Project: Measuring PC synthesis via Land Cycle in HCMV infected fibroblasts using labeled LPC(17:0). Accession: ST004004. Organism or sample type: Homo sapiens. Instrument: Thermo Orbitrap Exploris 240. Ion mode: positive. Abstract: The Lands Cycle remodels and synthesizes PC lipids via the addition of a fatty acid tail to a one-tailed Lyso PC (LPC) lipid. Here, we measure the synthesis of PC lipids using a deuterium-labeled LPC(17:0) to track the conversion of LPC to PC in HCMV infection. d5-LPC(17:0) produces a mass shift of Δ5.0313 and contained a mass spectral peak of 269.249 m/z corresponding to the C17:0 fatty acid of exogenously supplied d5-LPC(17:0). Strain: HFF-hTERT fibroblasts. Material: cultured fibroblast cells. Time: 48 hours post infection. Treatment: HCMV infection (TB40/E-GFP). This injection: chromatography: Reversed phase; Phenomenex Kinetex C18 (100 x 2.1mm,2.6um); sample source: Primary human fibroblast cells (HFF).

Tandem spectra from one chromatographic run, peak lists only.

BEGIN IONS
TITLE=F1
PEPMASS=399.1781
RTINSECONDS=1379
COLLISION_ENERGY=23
108.0062 2
188.9349 2
296.3002 2
357.3360 2
399.1777 100
END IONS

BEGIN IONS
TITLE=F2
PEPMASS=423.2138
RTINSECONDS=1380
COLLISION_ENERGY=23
123.9043 8
152.1012 7
208.7636 9
244.9278 8
313.2343 8
423.2139 100
END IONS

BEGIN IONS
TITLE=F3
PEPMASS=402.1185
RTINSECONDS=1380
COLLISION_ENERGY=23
112.9635 100
310.8323 93
342.0835 96
END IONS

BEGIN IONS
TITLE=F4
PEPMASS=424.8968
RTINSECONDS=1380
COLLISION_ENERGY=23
88.9782 78
131.1310 61
297.2051 85
310.3391 70
333.6559 76
347.1319 77
356.8490 100
405.0218 76
END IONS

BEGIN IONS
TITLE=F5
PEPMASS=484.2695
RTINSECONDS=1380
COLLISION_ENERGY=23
51.9704 79
65.0679 70
128.9281 77
170.0427 78
185.9214 71
239.8959 71
296.9552 79
484.2757 100
END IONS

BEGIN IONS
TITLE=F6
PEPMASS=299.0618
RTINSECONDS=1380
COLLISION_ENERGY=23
203.0707 56
225.1266 58
228.1773 61
271.7788 62
281.0530 67
299.0626 100
END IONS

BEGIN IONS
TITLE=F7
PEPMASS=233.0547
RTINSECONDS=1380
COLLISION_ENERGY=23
53.1399 13
53.7163 14
57.8218 14
75.2718 14
145.4996 13
233.0543 100
END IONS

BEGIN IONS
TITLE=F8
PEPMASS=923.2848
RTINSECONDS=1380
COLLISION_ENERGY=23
202.8210 11
219.8182 10
285.2590 13
319.3067 12
485.0440 11
498.4396 12
531.7471 10
625.8549 12
923.2866 100
END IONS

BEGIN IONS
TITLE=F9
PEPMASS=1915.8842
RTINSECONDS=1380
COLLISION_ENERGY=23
156.0532 94
156.1124 81
164.6059 78
165.1247 76
258.7220 89
278.6288 81
286.0306 94
354.3563 98
608.2722 93
671.2579 85
863.9676 95
1160.8081 100
1250.1539 95
1364.9583 98
END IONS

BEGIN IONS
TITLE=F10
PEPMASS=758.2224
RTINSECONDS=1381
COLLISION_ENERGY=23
82.0537 4
149.0449 11
167.0559 14
184.0735 9
221.0849 9
225.0433 10
239.0948 17
281.0506 32
295.1042 5
299.0617 100
341.0188 6
355.0701 51
359.0289 52
415.0367 38
429.0887 68
503.1077 56
612.1197 4
758.2260 5
END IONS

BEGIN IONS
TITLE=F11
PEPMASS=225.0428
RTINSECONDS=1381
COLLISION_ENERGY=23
57.0232 27
64.0032 28
104.1115 30
104.1156 35
114.9491 30
153.8757 29
162.8481 28
217.9474 30
225.0430 100
END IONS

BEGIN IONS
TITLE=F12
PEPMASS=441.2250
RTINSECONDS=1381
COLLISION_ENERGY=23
296.0013 4
301.1575 4
382.2833 4
441.2244 100
END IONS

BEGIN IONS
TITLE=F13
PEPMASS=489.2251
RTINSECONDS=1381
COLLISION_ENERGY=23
61.8919 7
67.0291 7
82.0009 8
86.1016 7
142.0614 7
231.8331 7
238.8811 7
268.7149 7
384.3548 7
421.2451 7
421.2853 8
489.2256 100
END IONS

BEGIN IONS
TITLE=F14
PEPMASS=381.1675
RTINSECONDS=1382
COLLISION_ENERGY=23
62.1323 5
64.3867 6
64.8060 5
66.5205 4
68.6933 5
78.2294 4
79.6156 4
96.7050 5
97.2888 5
196.8432 5
223.4133 5
230.7056 5
381.1669 100
END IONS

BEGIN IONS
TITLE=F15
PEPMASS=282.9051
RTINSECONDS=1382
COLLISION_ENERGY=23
63.0347 100
64.0878 93
165.9664 96
181.0318 97
210.0500 97
252.0599 91
END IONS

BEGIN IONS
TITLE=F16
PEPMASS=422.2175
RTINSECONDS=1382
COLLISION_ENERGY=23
62.0626 66
68.0300 67
73.8836 74
132.9933 66
168.1231 100
176.9648 80
222.2175 74
235.9217 72
257.7706 77
END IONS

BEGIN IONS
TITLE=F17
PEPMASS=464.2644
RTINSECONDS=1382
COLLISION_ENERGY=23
88.9403 96
92.9999 96
220.1514 93
220.2064 100
241.0624 91
END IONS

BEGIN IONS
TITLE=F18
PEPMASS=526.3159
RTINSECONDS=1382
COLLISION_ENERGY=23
110.9431 81
147.1340 94
151.1934 95
158.8746 91
196.2080 89
308.7462 92
422.1101 100
480.1626 90
END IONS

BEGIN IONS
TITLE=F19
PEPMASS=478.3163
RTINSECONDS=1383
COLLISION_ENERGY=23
257.1624 96
270.2697 93
338.1602 100
381.2338 96
END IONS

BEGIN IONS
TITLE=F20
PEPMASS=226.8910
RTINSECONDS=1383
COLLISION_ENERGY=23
90.9765 56
127.9075 52
128.0464 51
157.0444 47
226.8915 100
END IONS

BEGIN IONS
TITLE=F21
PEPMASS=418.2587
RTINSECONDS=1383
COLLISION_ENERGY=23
60.9658 89
71.0017 79
90.9766 95
102.0196 81
129.9471 76
384.6793 100
END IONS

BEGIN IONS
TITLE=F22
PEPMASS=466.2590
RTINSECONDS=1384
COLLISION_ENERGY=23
56.9941 100
206.8046 77
211.2340 74
419.0871 92
END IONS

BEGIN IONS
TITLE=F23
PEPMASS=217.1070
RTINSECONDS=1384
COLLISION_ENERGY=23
83.9934 21
155.0703 28
167.1274 25
217.1066 100
END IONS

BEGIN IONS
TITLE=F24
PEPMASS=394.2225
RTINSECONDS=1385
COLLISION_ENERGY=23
59.0785 79
151.0050 84
187.7857 84
198.9753 93
212.7589 97
215.1020 100
END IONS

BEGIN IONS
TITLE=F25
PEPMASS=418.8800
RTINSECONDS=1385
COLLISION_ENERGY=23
53.9163 100
67.0825 97
369.1042 93
388.9747 99
END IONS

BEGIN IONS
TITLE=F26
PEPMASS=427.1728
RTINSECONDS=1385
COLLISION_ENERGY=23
50.1068 15
53.1719 16
54.1308 17
61.7895 12
91.7635 13
97.6249 13
98.2869 12
98.7496 15
99.6264 14
104.3758 14
119.7097 15
122.5739 14
160.2201 15
301.8511 14
411.8503 12
427.1722 100
END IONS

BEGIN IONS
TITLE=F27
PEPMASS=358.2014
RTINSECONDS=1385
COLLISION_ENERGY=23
112.1667 89
139.1380 100
155.7269 94
327.2696 88
END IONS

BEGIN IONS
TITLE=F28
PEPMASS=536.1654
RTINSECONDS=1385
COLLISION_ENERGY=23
117.8587 35
137.1325 29
235.9734 37
280.9390 29
281.0516 30
299.0622 100
415.0363 47
503.1046 47
END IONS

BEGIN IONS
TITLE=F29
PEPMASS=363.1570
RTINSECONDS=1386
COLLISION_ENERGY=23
50.0908 17
50.8876 16
65.7666 17
77.2442 17
82.6346 16
85.7130 17
87.2388 17
98.5188 18
143.5622 19
233.0549 60
363.1559 100
END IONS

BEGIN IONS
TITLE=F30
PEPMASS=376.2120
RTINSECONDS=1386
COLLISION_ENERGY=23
80.3678 85
91.5128 81
101.8196 73
111.2002 72
112.2854 92
131.5893 70
135.3358 75
143.1370 74
147.7529 89
164.6103 84
187.6577 73
196.4522 100
265.5832 74
END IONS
